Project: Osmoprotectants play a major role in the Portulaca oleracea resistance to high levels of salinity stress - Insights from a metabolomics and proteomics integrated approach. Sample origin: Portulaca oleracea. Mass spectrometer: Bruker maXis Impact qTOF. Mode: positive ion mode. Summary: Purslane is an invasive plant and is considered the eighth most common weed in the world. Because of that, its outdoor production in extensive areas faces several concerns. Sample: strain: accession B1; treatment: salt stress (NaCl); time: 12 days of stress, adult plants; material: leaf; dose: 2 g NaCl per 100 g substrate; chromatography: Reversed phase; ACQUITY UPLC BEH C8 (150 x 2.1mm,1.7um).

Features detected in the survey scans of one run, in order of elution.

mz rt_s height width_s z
720.190 222 9.5e2 8 -
406.329 222 8.5e2 7 -
785.289 223 9.4e2 9 -
681.494 223 8.5e2 13 -
471.795 224 1.3e3 15 -
700.842 225 8.6e2 6 -
801.656 226 8.2e2 9 -
720.189 227 9.1e2 9 -
353.266 227 1.1e3 10 -
359.316 227 9.3e2 43 -
299.258 227 8.1e2 15 -
905.505 228 1.7e3 6 -
975.503 228 1.1e3 9 1
952.511 228 1.1e3 8 1
868.121 228 9.6e2 10 -
955.182 228 9.4e2 20 -
486.308 228 8.4e2 5 -
800.617 229 2.0e3 8 -
948.482 229 1.4e3 8 -
550.627 230 8.3e2 6 -
868.535 230 8.3e2 6 -
619.528 230 1.1e3 9 -
974.500 231 1.7e3 9 -
997.491 231 1.3e3 11 1
730.537 231 1.2e3 12 -
313.273 231 8.9e2 2 -
923.505 231 1.3e3 6 -
933.511 231 1.1e3 8 -
382.412 231 1.1e3 7 -
433.332 231 1.0e3 11 -
339.345 232 1.2e3 73 -
922.502 232 1.2e3 9 -
921.500 232 1.2e3 11 -
431.241 232 8.8e2 18 -
951.509 232 1.1e3 9 -
867.620 233 1.2e3 19 -
295.300 234 9.5e2 36 -
345.133 234 1.0e3 7 -
489.807 234 8.1e2 5 -
471.343 235 1.9e3 10 -
874.967 235 9.6e2 9 -
499.360 235 8.8e2 5 -
915.736 235 8.5e2 4 -
467.349 235 1.5e3 9 -
781.058 235 9.2e2 37 -
484.331 236 1.3e3 10 -
740.594 236 1.3e3 11 -
816.926 237 1.1e3 10 -
739.201 237 8.6e2 7 -
482.405 237 1.0e3 15 -
549.406 238 1.3e3 27 -
812.615 238 1.2e3 11 -
926.666 238 8.1e2 5 -
427.357 238 1.5e3 5 -
1013.222 238 9.2e2 3 -
441.370 239 1.2e3 8 -
473.829 239 1.0e3 26 -
913.703 239 9.0e2 7 -
526.431 239 8.8e2 17 -
1312.114 239 8.6e2 5 -
1042.244 239 8.3e2 14 -
417.374 239 1.0e3 4 -
914.728 239 9.9e2 8 -
495.832 239 9.5e2 14 -
307.299 240 1.7e3 12 -
810.597 240 1.6e3 11 1
483.381 240 1.4e3 10 -
289.288 240 1.2e3 12 -
736.575 240 8.6e2 7 -
937.565 240 1.1e3 9 -
906.623 241 1.3e3 10 -
619.530 241 9.4e2 7 -
998.752 242 1.1e3 13 1
938.567 242 1.0e3 9 -
954.684 242 9.3e2 40 -
868.120 242 8.4e2 12 -
1222.991 243 8.5e2 9 -
720.190 243 8.2e2 4 -
700.842 244 1.1e3 8 -
341.305 244 8.1e2 25 -
654.602 244 1.7e3 7 1
642.799 245 1.1e3 3 -
1013.227 245 9.0e2 10 -
740.520 245 1.7e3 10 -
615.497 245 1.4e3 8 -
354.283 245 9.5e2 10 -
896.640 245 8.9e2 21 2
819.659 245 8.8e2 7 -
634.530 246 1.2e3 7 -
762.502 246 1.2e3 10 -
489.806 246 9.9e2 11 -
490.860 246 8.7e2 11 -
938.676 246 1.3e3 10 -
810.079 246 8.5e2 18 -
616.500 247 9.0e2 4 -
943.632 247 2.0e3 8 1
720.191 247 1.2e3 17 -
681.161 248 8.2e2 8 -
939.678 248 1.1e3 10 -
777.895 249 9.8e2 5 -
662.149 249 8.8e2 5 -
955.183 249 8.4e2 11 -
983.704 249 8.3e2 13 -
345.136 249 8.2e2 11 -
926.161 250 8.2e2 15 -
753.547 250 1.4e3 9 -
760.885 250 8.9e2 6 -
409.383 251 1.1e3 9 -
934.515 251 9.7e2 8 -
471.442 251 9.4e2 8 -
371.228 251 8.8e2 7 -
436.278 251 1.0e3 32 -
509.396 251 8.4e2 7 -
430.912 251 8.2e2 5 -
359.316 252 1.1e3 9 -
761.282 252 8.1e2 4 -
493.423 253 1.2e3 9 -
836.571 253 1.0e3 4 -
835.564 253 9.7e2 19 -
926.667 253 8.1e2 7 -
984.209 253 8.2e2 3 -
549.405 254 1.2e3 3 -
324.152 254 9.7e2 29 -
353.266 254 9.0e2 18 -
816.927 254 8.7e2 7 -
964.692 255 2.0e3 9 1
739.203 255 8.8e2 5 -
906.581 255 8.2e2 3 -
388.255 255 1.2e3 10 -
372.319 255 1.1e3 15 -
604.838 255 1.0e3 6 -
345.141 255 8.8e2 6 -
299.260 255 8.8e2 6 -
377.325 255 8.6e2 3 -
894.649 255 8.2e2 4 -
315.156 256 1.1e3 24 -
430.244 256 1.8e3 34 -
905.578 256 1.2e3 7 -
424.896 256 1.2e3 160 -
838.598 256 8.9e2 12 -
955.184 257 1.1e3 69 -
897.143 257 1.1e3 41 -
431.241 257 8.7e2 17 -
795.539 257 1.8e3 9 -
788.520 257 1.1e3 9 -
913.665 257 9.7e2 6 -
800.653 258 1.1e3 9 1
797.913 259 9.8e2 19 -
486.306 259 9.4e2 32 -
739.873 259 8.5e2 9 -
778.232 260 1.2e3 184 -
796.541 260 1.1e3 8 -
868.121 260 1.0e3 36 -
959.964 260 8.8e2 10 -
746.561 261 1.9e3 10 -
767.539 261 9.6e2 10 -
799.604 262 1.4e3 10 -
661.813 262 9.6e2 11 -
820.582 262 1.3e3 22 -
371.229 262 9.7e2 4 -
946.565 262 8.4e2 10 -
766.536 263 2.0e3 10 -
295.299 263 8.5e2 12 -
716.595 264 2.2e3 10 1
739.872 264 9.7e2 3 -
746.594 264 1.3e3 10 -
307.299 264 9.0e2 8 -
819.579 265 1.4e3 21 -
1042.246 265 8.9e2 4 -
446.371 265 2.0e3 10 -
515.350 265 1.4e3 12 -
758.884 265 1.3e3 52 -
297.878 265 1.2e3 50 -
438.379 265 1.1e3 59 -
855.953 265 1.0e3 5 -
493.423 265 1.0e3 10 -
804.597 265 9.9e2 21 -
587.357 266 1.2e3 32 -
739.201 266 1.0e3 11 -
308.194 266 9.4e2 21 -
751.536 266 9.4e2 24 -
874.968 266 8.5e2 7 -
945.559 266 1.8e3 14 -
499.375 266 1.5e3 9 -
473.829 266 1.1e3 27 -
700.842 266 1.0e3 22 -
960.531 266 1.0e3 7 -
824.556 267 2.3e3 12 1
803.593 267 1.7e3 10 -
983.704 267 9.6e2 21 2
432.281 267 8.4e2 3 -
722.515 267 8.3e2 24 -
952.555 268 1.0e3 11 -
471.441 268 8.0e2 6 -
953.561 268 1.6e3 10 1
748.585 268 1.1e3 9 -
867.620 269 1.1e3 33 -
391.350 269 8.5e2 3 -
509.397 269 8.1e2 5 -
815.637 269 1.5e3 30 -
327.008 269 1.4e3 25 -
388.254 270 1.4e3 17 -
623.031 270 9.2e2 8 -
509.397 270 8.1e2 5 -
954.681 270 8.0e2 3 -
441.298 270 1.5e3 72 -
823.557 270 1.1e3 9 -
353.267 270 9.8e2 21 -
874.966 270 9.5e2 4 -
830.671 271 2.2e3 11 -
549.406 271 1.0e3 35 -
814.632 272 2.1e3 12 -
807.587 272 1.7e3 13 -
513.486 272 1.2e3 6 -
1070.764 272 1.2e3 15 2
853.656 272 1.5e3 11 1
604.833 272 9.3e2 3 -
495.833 272 9.2e2 28 -
720.526 272 8.9e2 18 -
354.284 272 8.1e2 17 -
534.416 273 1.6e3 8 1
494.471 273 1.5e3 7 -
621.546 273 9.0e2 7 -
836.608 273 8.3e2 11 -
477.445 273 1.8e3 7 -
512.481 273 1.8e3 10 -
610.531 273 1.4e3 9 -
489.806 273 1.3e3 9 -
817.261 273 9.2e2 6 -
868.624 274 1.2e3 15 -
478.448 274 1.0e3 8 -
1012.723 274 9.4e2 14 -
831.675 274 1.7e3 10 -
324.152 274 1.1e3 7 -
341.306 274 8.2e2 6 -
490.860 275 1.2e3 34 -
681.162 275 1.0e3 15 -
632.457 276 9.8e2 8 -
367.111 277 9.1e2 4 -
395.367 278 1.3e3 18 -
816.926 278 1.2e3 21 -
835.939 278 8.6e2 2 -
722.514 278 9.3e2 6 -
344.228 279 1.3e3 177 -
335.258 279 1.2e3 11 -
573.486 279 1.1e3 11 -
406.329 279 1.0e3 13 -
592.501 279 1.6e3 9 -
295.300 279 1.1e3 15 -
777.898 279 8.8e2 27 -
781.562 280 1.1e3 38 -
438.379 280 9.8e2 22 -
1013.222 280 8.3e2 3 -
662.148 280 8.5e2 31 -
739.869 280 8.4e2 5 -
339.346 281 1.2e3 20 -
433.459 281 1.2e3 6 -
623.119 281 8.9e2 4 -
420.319 281 8.1e2 7 -
299.873 282 1.0e3 9 -
855.955 282 9.2e2 8 -
341.305 282 8.9e2 9 -
894.651 282 8.4e2 9 -
797.913 282 8.4e2 15 -
781.060 282 8.3e2 16 -
983.703 282 8.2e2 8 -
701.178 282 8.1e2 3 -
661.814 283 1.0e3 10 -
867.619 283 8.9e2 3 -
371.225 283 8.6e2 3 -
739.538 283 1.3e3 51 -
617.513 284 1.4e3 9 1
337.274 284 1.1e3 9 -
817.261 285 1.0e3 22 -
894.316 285 8.1e2 13 -
839.101 285 1.1e3 48 -
874.635 285 9.8e2 3 3
441.431 286 1.2e3 9 -
484.451 286 1.1e3 8 -
430.913 286 9.1e2 19 -
1100.287 286 1.0e3 5 -
1013.728 286 9.4e2 14 -
1012.724 286 8.7e2 29 -
423.420 287 2.1e3 9 1
486.306 287 9.2e2 10 -
515.349 287 8.6e2 8 -
979.681 287 8.6e2 4 -
463.412 287 1.6e3 9 -
331.923 288 9.7e2 27 -
693.495 288 9.3e2 5 -
297.242 288 8.8e2 6 -
499.374 288 1.3e3 11 -
372.320 288 1.2e3 65 -
306.895 288 9.1e2 7 -
719.855 289 1.2e3 48 -
867.618 289 1.0e3 4 -
1013.226 289 8.6e2 7 -
797.915 289 1.2e3 8 -
984.205 289 1.0e3 19 -
424.362 289 9.3e2 6 -
315.157 289 8.6e2 8 -
813.619 290 1.8e3 10 -
431.241 290 9.0e2 15 -
777.898 290 1.0e3 6 -
661.813 290 8.5e2 6 -
300.896 291 1.1e3 18 -
739.204 291 1.2e3 60 -
926.163 292 1.1e3 64 -
378.900 292 9.0e2 10 -
979.681 292 8.3e2 3 -
781.062 292 8.2e2 3 -
360.324 292 8.2e2 5 -
471.794 293 2.3e3 2 -
489.807 293 1.5e3 15 -
495.832 293 1.2e3 13 -
896.641 293 1.0e3 40 -
984.707 293 8.4e2 12 -
354.285 294 1.0e3 16 -
486.307 294 8.0e2 6 -
587.358 295 1.2e3 42 -
604.836 295 1.0e3 7 -
431.381 295 9.3e2 9 -
800.616 295 2.2e3 13 1
308.193 295 1.2e3 15 -
483.380 296 1.4e3 13 -
882.554 296 9.4e2 8 -
904.534 296 9.9e2 9 -
926.665 297 8.7e2 8 -
766.615 297 1.9e3 13 -
822.643 298 1.4e3 11 -
764.011 298 1.1e3 5 -
762.904 298 1.1e3 4 3
936.531 298 9.3e2 11 -
763.911 298 8.5e2 5 -
432.279 298 8.1e2 5 -
763.298 299 1.5e3 9 -
353.267 299 1.2e3 52 -
822.607 299 1.0e3 5 -
424.362 299 9.6e2 17 -
922.564 299 9.6e2 11 -
823.645 299 8.6e2 8 -
768.558 300 9.4e2 10 -
1521.970 300 9.3e2 28 -
803.593 300 8.8e2 5 -
571.388 300 9.7e2 12 -
377.327 300 8.9e2 7 -
720.525 300 8.1e2 5 -
384.371 301 2.0e3 12 -
763.060 301 1.3e3 5 -
661.813 301 1.1e3 5 3
683.636 301 9.6e2 8 -
868.121 302 1.1e3 28 -
986.618 302 1.0e3 9 -
482.405 302 1.0e3 80 -
354.284 302 8.1e2 4 -
748.609 302 1.4e3 11 -
805.607 302 1.4e3 15 1
821.594 302 1.2e3 10 -
739.871 302 1.0e3 19 -
763.304 302 9.8e2 3 -
682.634 303 1.9e3 9 -
471.866 303 1.5e3 2 -
395.367 303 1.3e3 9 -
495.833 303 1.2e3 21 -
315.157 303 1.2e3 6 -
746.569 304 2.1e3 11 -
934.656 304 1.8e3 11 1
822.596 304 1.0e3 5 -
869.677 304 1.2e3 11 -
1002.644 305 1.4e3 9 -
847.696 305 1.2e3 9 -
971.704 305 9.1e2 5 -
747.574 305 1.5e3 10 -
345.132 305 1.2e3 6 -
720.190 305 1.1e3 58 -
324.153 305 1.0e3 17 -
913.665 305 1.0e3 3 -
661.813 306 9.2e2 4 -
1003.648 306 1.3e3 8 -
549.406 306 9.1e2 17 -
360.323 306 8.8e2 8 -
884.648 307 1.8e3 10 -
399.361 307 1.4e3 11 -
339.345 308 1.3e3 9 -
295.299 308 1.1e3 35 -
662.148 308 1.0e3 6 -
758.220 308 8.6e2 7 -
681.494 309 1.4e3 33 -
751.535 309 8.5e2 2 -
306.893 309 1.2e3 4 -
345.135 309 8.5e2 10 -
792.629 310 8.9e2 9 -
778.565 310 8.9e2 10 -
946.573 310 2.0e3 8 -
826.572 310 1.5e3 7 -
797.245 310 9.6e2 15 -
952.357 310 8.6e2 5 -
954.684 311 1.1e3 39 -
378.901 311 1.0e3 2 -
878.585 311 1.2e3 17 1
